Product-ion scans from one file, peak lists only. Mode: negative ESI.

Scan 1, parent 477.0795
(59.0099 29)
(78.9557 100)
(96.9642 71)
(118.9460 57)
(126.0526 14)
(138.9757 29)
(160.9599 71)
(180.9879 43)
(198.9968 29)
(231.0075 14)
(255.0752 14)
(255.0886 29)
(282.9606 14)
(297.0852 14)
(311.0414 14)
(314.8661 14)
(339.1987 29)
(375.0360 14)
(378.8112 14)
(396.8272 57)
(396.8636 14)
(398.8813 14)
(422.8583 29)
(440.8170 14)
(455.0847 14)

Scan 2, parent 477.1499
(59.0120 12)
(83.0095 4)
(100.0415 8)
(101.0177 4)
(119.0333 16)
(142.0474 4)
(220.0812 8)
(256.0576 100)

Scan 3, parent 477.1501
(44.9949 12)
(59.0099 6)
(119.0302 19)
(220.0833 19)
(255.2500 6)
(256.0553 100)

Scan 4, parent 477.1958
(61.9867 7)
(200.0989 13)
(414.1991 100)

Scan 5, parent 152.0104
(41.9964 12)
(45.9904 15)
(59.0109 100)
(60.0153 34)
(79.9536 78)
(80.9642 12)
(122.0336 28)

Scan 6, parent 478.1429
(41.9956 4)
(121.9951 5)
(154.0232 26)
(165.0025 12)
(197.0306 100)

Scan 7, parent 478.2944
(59.0111 6)
(61.9857 6)
(89.0164 6)
(133.9869 25)
(134.9794 6)
(144.0378 6)
(144.0513 6)
(188.0376 13)
(196.0358 13)
(236.0745 13)
(281.2552 100)
(288.9757 6)
(340.2106 6)
(356.0205 6)
(382.3704 6)
(478.2948 19)

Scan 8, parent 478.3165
(266.1428 50)
(339.1827 50)
(423.8536 50)
(446.2857 100)
(446.3094 50)

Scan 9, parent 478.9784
(78.9557 6)
(96.9628 6)
(114.9994 6)
(158.9194 100)
(159.0114 6)
(176.9321 19)
(238.8932 13)
(256.8956 31)
(285.0744 6)
(362.8716 6)
(364.8842 6)
(380.8867 6)
(380.9852 6)
(381.0044 13)
(383.0721 6)
(398.8589 13)
(398.8701 6)
(399.0102 6)
(424.8542 25)
(424.9005 6)
(478.9811 13)

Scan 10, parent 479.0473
(106.9824 100)
(132.0405 50)
(136.9870 50)
(136.9968 100)
(152.9963 50)
(180.9867 100)
(296.9896 100)
(302.9233 100)
(424.8616 50)

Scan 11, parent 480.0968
(160.0395 40)
(190.0359 20)
(204.0161 20)
(300.0605 40)
(300.0702 20)
(344.0591 80)
(480.0976 100)

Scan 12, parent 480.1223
(74.0200 16)
(96.9656 16)
(128.0308 47)
(143.0423 63)
(153.0669 16)
(154.9700 16)
(160.0036 32)
(169.0585 16)
(177.0272 32)
(179.0471 63)
(183.9957 16)
(185.0420 16)
(210.0839 32)
(254.0744 47)
(258.0324 16)
(272.0857 100)
(272.1019 16)
(288.0621 16)
(304.0488 16)
(306.0704 78)

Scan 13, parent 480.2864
(61.9864 100)
(165.0506 100)
(216.1046 100)
(255.2292 100)
(384.1072 100)

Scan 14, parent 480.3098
(133.9852 6)
(144.0410 12)
(188.0315 12)
(196.0414 6)
(214.0437 6)
(246.0305 6)
(255.2324 54)
(283.2654 100)
(436.1053 12)
(444.8387 6)

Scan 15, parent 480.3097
(61.9846 22)
(135.0300 15)
(144.0412 15)
(159.0260 8)
(168.0372 8)
(188.0318 8)
(196.0397 15)
(214.0564 15)
(255.2327 38)
(283.2588 100)
(400.8547 8)
(436.0767 8)
(436.1031 15)
(436.1206 8)
(444.8364 8)

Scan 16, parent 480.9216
(92.9316 100)
(94.9194 50)
(150.8843 50)
(171.0034 50)
(172.9979 50)
(388.9934 50)

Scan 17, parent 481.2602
(96.9573 100)
(98.9527 39)
(126.9046 50)
(325.1815 12)
(479.2824 22)
(479.3131 8)

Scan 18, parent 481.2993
(96.9573 10)
(98.9527 4)
(126.9046 5)
(325.1815 1)
(479.2824 2)
(479.3131 1)
(479.7617 1)
(479.7955 2)
(481.2964 100)

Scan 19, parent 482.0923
(139.0271 33)
(144.0224 67)
(149.0323 33)
(192.0485 33)
(224.0600 100)
(225.0397 67)
(258.0417 33)

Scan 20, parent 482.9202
(92.9260 100)
(94.9166 50)
(135.0279 50)
(171.0032 50)
(210.8349 50)

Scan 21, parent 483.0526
(130.0502 24)
(201.0866 24)
(224.0643 24)
(240.0703 12)
(283.0836 12)
(311.0640 12)
(354.0848 100)
(378.0556 24)
(398.0751 58)

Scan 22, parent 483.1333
(59.0111 73)
(89.0204 11)
(113.0223 5)
(119.0321 16)
(141.0146 100)
(143.0327 5)
(161.0405 5)
(179.0496 21)
(341.1042 73)
(363.1026 5)
(423.1106 5)

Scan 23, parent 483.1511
(59.0087 3)
(61.9866 3)
(64.0256 3)
(85.0272 3)
(91.0181 13)
(92.0207 3)
(93.0153 5)
(165.0330 3)
(171.9825 17)
(172.9867 8)
(182.0427 3)
(223.0278 29)
(224.0304 23)
(225.0248 49)
(226.0256 15)
(227.0244 13)
(227.0455 3)
(239.0450 3)
(239.0732 3)
(240.0569 5)
(241.0492 11)
(241.0645 8)
(241.2213 5)
(242.0479 3)
(243.0443 3)
(248.0855 3)
(403.1998 13)
(483.1539 100)

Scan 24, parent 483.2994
(59.0108 8)
(61.9898 16)
(152.9921 8)
(165.0491 8)
(205.1512 16)
(227.0411 8)
(241.0664 16)
(241.0795 24)
(255.2184 8)
(255.2318 31)
(267.0478 8)
(387.2626 8)
(403.8532 8)
(465.8653 16)
(481.7575 8)
(483.2984 100)

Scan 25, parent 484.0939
(59.0099 34)
(168.0440 34)
(205.1555 34)
(211.0450 34)
(225.0291 34)
(318.8796 34)
(412.1057 34)
(440.0957 100)
(440.1163 34)
(465.8628 34)

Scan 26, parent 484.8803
(42.9952 6)
(59.0099 6)
(311.1703 23)
(318.8897 6)
(352.8528 6)
(422.8585 11)
(430.9637 6)
(430.9899 6)
(448.8541 11)
(448.8897 8)
(466.8688 100)

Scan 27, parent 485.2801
(59.0120 4)
(61.9877 4)
(79.9524 1)
(96.9531 3)
(115.0791 1)
(126.9014 14)
(172.9516 1)
(211.8792 3)
(254.8152 1)
(277.1541 1)
(279.2204 1)
(293.1852 1)
(297.1382 1)
(298.1500 1)
(311.1650 15)
(312.1681 4)
(369.1657 1)
(389.2670 1)
(423.3804 1)
(423.4035 1)
(467.8541 1)
(476.3040 1)
(485.2807 100)

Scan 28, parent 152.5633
(41.9955 100)
(55.0281 4)
(108.0178 8)
(109.0248 10)
(110.0365 7)

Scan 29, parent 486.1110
(59.0088 9)
(61.9855 14)
(119.9718 5)
(133.9833 5)
(154.0230 9)
(157.1186 5)
(162.9327 5)
(297.0632 100)
(386.8845 5)
(386.9369 5)
(387.9034 5)
(404.8633 5)
(442.1108 9)
(467.8479 5)
(467.8813 5)

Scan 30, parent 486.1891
(127.0471 8)
(145.0564 100)
(263.1013 52)

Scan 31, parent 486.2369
(127.0438 10)
(145.0564 100)
(245.0894 5)
(263.0966 72)

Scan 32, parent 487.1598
(59.0100 21)
(89.0204 5)
(98.0201 8)
(112.9835 8)
(128.0296 14)
(161.0422 5)
(176.0342 100)
(295.0196 5)

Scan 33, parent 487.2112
(59.0099 34)
(311.1629 100)

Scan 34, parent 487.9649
(78.9558 6)
(96.9629 6)
(158.9213 100)
(176.9359 6)
(368.0079 33)
(376.9242 6)
(386.0161 16)
(386.0354 6)
(469.9539 6)

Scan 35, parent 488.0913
(41.9956 6)
(59.0111 38)
(61.9845 6)
(97.0349 8)
(98.0201 6)
(105.9920 6)
(113.0297 6)
(127.0504 6)
(137.0312 6)
(147.0217 14)
(149.0291 8)
(154.0532 6)
(155.0246 6)
(155.0770 11)
(158.0226 6)
(165.0641 8)
(166.0606 14)
(183.0744 47)
(194.0529 21)
(200.0478 63)
(204.0242 23)
(224.0668 23)
(227.0653 100)
(228.0494 11)
(258.0536 14)
(259.0349 11)
(261.0576 22)
(297.1538 35)

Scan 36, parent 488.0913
(41.9956 6)
(59.0111 38)
(61.9845 6)
(97.0349 8)
(98.0201 6)
(105.9920 6)
(113.0297 6)
(127.0504 6)
(137.0312 6)
(147.0217 14)
(149.0291 8)
(154.0532 6)
(155.0246 6)
(155.0770 11)
(158.0226 6)
(165.0641 8)
(166.0606 14)
(183.0744 47)
(194.0529 21)
(200.0478 63)
(204.0242 23)
(224.0668 23)
(227.0653 100)
(228.0494 11)
(258.0536 14)
(259.0349 11)
(261.0576 22)
(297.1538 35)

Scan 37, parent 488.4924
(59.0110 100)
(92.9276 20)
(135.0298 20)
(140.9777 80)
(193.9744 20)
(195.9746 61)
(222.0047 20)
(224.0014 20)
(279.0053 20)
(299.9922 20)
(301.9905 40)

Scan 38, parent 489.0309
(59.0110 50)
(78.9558 24)
(96.9657 10)
(136.9571 5)
(138.9774 10)
(154.9754 100)
(158.9231 10)
(166.9637 5)
(166.9764 10)
(176.9322 34)
(176.9509 10)
(192.9810 10)
(211.0023 33)
(211.0206 5)
(234.9136 5)
(277.0517 5)
(278.8997 5)
(289.0181 5)
(330.9373 5)
(392.8771 5)

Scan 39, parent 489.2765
(59.0065 14)
(61.9876 27)
(283.1137 100)
(283.2625 27)
(479.3216 14)

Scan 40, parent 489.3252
(61.9856 6)
(283.2657 100)

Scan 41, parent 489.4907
(59.0132 41)
(61.9856 20)
(87.9697 20)
(89.9653 41)
(123.9461 20)
(140.9711 61)
(142.9670 61)
(144.9619 20)
(167.9933 20)
(193.9744 100)
(195.9707 100)
(197.9673 41)
(220.9940 20)
(223.9971 20)
(245.0786 20)
(245.0940 81)
(246.9799 41)
(246.9866 20)
(248.9839 100)
(250.9781 20)
(251.9347 20)
(299.9799 41)
(299.9969 20)
(301.9856 61)
(304.9380 20)
(305.9703 20)
(356.9737 20)

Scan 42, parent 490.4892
(59.0120 100)
(61.9865 66)
(70.9397 34)
(123.9474 34)
(140.9724 66)
(142.9701 66)
(144.9700 66)
(169.0001 66)
(171.0013 66)
(172.9959 34)
(193.9760 34)
(195.9703 100)
(197.9748 66)
(222.0022 34)
(224.0009 100)
(226.0023 66)
(248.9679 34)
(250.9754 100)
(252.9753 34)
(301.9851 34)
(303.9754 34)
(354.9799 34)
(447.1432 34)

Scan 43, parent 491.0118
(59.0108 80)
(60.9876 40)
(61.9832 20)
(68.9904 20)
(112.9770 20)
(126.9029 20)
(262.9755 20)
(265.1482 40)
(283.1042 20)
(283.2577 20)
(285.1144 40)
(431.0504 20)
(473.0545 20)
(491.0120 100)

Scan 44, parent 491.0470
(59.0120 64)
(78.9570 49)
(96.9656 32)
(125.0292 6)
(168.9929 19)
(176.9899 6)
(195.0073 46)
(195.0171 6)
(210.1653 6)
(228.9543 6)
(282.9842 6)
(321.0453 100)

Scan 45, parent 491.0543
(59.0132 100)
(61.9812 25)
(146.9755 25)
(218.9962 76)
(219.0170 51)
(257.0219 25)
(262.9669 51)
(273.0566 25)
(357.0186 25)

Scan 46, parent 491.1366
(59.0110 100)
(61.9856 11)
(133.0384 15)
(165.0530 7)
(262.9760 7)
(325.1714 28)
(447.1526 88)

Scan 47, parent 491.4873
(59.0119 44)
(61.9843 29)
(70.9455 15)
(87.9668 29)
(89.9650 15)
(116.0004 15)
(125.9390 15)
(125.9469 15)
(140.9724 44)
(142.9667 59)
(144.9598 15)
(170.9975 29)
(172.9958 15)
(193.9739 44)
(193.9837 15)
(195.9761 88)
(197.9609 15)
(197.9688 29)
(197.9787 15)
(222.0020 15)
(246.9816 29)
(248.9766 29)
(250.9730 100)
(299.9866 29)
(301.9825 72)
(303.9826 29)
(305.9672 29)
(356.9756 29)

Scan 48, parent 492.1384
(59.0100 61)
(150.0190 100)
(347.1107 20)

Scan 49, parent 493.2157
(88.0354 18)
(124.0382 5)
(183.0740 4)
(186.1220 5)
(272.1253 100)

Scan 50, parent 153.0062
(40.9988 11)
(45.9933 23)
(59.0111 100)
(80.9606 11)
(81.9496 11)
(108.0209 34)
(109.0235 11)
(138.0183 11)

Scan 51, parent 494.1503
(59.0100 30)
(61.9834 30)
(89.0216 30)
(161.0456 30)
(178.0726 15)
(310.1122 100)
(422.1208 45)
(422.1409 30)
